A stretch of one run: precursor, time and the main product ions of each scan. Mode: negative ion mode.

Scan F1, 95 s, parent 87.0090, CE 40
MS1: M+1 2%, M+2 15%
87.0090 <1000>
85.0836 <71>
59.0135 <64>

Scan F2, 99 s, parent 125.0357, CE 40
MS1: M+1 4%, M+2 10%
125.0358 <1000>
95.0333 <83>
89.0247 <179>
82.0309 <58>
81.0349 <95>

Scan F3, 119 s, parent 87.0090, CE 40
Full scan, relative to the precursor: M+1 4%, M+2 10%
87.0090 <1000>
59.0137 <276>

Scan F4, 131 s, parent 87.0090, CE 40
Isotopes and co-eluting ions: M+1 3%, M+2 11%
87.0090 <1000>
59.0135 <215>
53.9254 <91>

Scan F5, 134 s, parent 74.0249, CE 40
74.0249 <1000>
57.9933 <236>

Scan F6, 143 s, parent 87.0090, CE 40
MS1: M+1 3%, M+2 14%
87.0090 <1000>
59.0137 <102>

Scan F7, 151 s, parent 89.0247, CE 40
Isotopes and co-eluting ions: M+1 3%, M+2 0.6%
89.0247 <1000>
84.0559 <21>

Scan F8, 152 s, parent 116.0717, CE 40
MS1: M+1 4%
116.0717 <1000>
84.9418 <24>

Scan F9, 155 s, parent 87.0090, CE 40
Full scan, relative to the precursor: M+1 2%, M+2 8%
87.0090 <1000>
59.0136 <176>
52.8826 <78>

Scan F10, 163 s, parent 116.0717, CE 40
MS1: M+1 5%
116.0717 <1000>

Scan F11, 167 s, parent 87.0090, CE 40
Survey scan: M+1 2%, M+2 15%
87.0090 <1000>
60.0034 <70>
59.0137 <172>

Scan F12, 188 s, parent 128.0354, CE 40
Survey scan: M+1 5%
128.0354 <1000>
124.0568 <35>
105.0981 <34>
82.0307 <40>

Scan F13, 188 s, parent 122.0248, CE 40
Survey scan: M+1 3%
122.0248 <517>
94.0298 <70>
78.0351 <1000>
57.0197 <37>

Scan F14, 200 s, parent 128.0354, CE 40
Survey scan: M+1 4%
128.0354 <1000>
91.6479 <29>
88.4961 <28>
58.2279 <26>
57.1609 <29>
55.4537 <24>
54.1798 <27>
50.9416 <27>

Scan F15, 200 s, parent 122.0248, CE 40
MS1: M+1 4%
122.0247 <393>
78.0351 <1000>
73.9280 <34>

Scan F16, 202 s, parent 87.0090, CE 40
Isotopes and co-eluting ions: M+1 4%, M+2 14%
87.0090 <1000>
59.0137 <97>
55.8816 <65>
55.2170 <70>

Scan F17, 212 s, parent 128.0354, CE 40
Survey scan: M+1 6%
128.0354 <1000>
77.3513 <32>
73.4544 <28>
59.1609 <24>
53.5667 <28>

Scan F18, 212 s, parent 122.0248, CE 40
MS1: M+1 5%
122.0247 <517>
94.0297 <76>
79.9012 <34>
79.0381 <39>
78.0351 <1000>

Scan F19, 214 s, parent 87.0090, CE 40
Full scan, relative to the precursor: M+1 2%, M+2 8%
87.0090 <1000>
59.0137 <187>
50.9594 <63>

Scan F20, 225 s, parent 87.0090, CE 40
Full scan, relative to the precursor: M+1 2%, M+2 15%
87.0090 <1000>
59.0136 <116>
50.2907 <69>

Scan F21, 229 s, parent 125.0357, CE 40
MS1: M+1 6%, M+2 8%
125.0356 <1000>
89.0246 <62>
82.0303 <56>
61.9883 <608>

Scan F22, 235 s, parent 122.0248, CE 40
78.0432 <1000>
78.0353 <619>
77.0397 <223>

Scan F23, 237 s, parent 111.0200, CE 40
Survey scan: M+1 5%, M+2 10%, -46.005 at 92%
111.0200 <1000>
67.0189 <20>

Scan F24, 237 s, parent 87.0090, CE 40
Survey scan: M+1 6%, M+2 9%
87.0090 <1000>
55.6499 <75>
53.4661 <69>
51.6019 <64>

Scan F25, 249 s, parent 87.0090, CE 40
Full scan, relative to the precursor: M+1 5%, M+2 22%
87.0090 <1000>
79.8206 <96>
73.6601 <95>
72.2113 <106>
63.4794 <91>
54.0681 <107>

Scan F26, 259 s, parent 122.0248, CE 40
96.0325 <67>
78.0432 <1000>
78.0351 <315>
77.0399 <252>

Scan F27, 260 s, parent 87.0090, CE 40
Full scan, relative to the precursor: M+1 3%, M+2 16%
87.0089 <1000>
60.0153 <80>
54.1920 <79>

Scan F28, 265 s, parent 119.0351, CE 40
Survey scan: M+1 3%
66.8689 <15>
59.0137 <1000>

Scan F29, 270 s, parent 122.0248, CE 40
78.0432 <1000>
78.0352 <293>
77.0398 <210>
71.8855 <61>

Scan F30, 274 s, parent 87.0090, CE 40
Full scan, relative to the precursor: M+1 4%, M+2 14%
87.0090 <1000>
76.2254 <101>
52.2537 <80>

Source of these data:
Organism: Mus musculus
Mass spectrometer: Thermo Q Exactive Orbitrap
Run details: material: T cells; extract: 80% methanol; chromatography: HILIC; XBridge Amide (100 x 4.6mm,3.5um)
Repository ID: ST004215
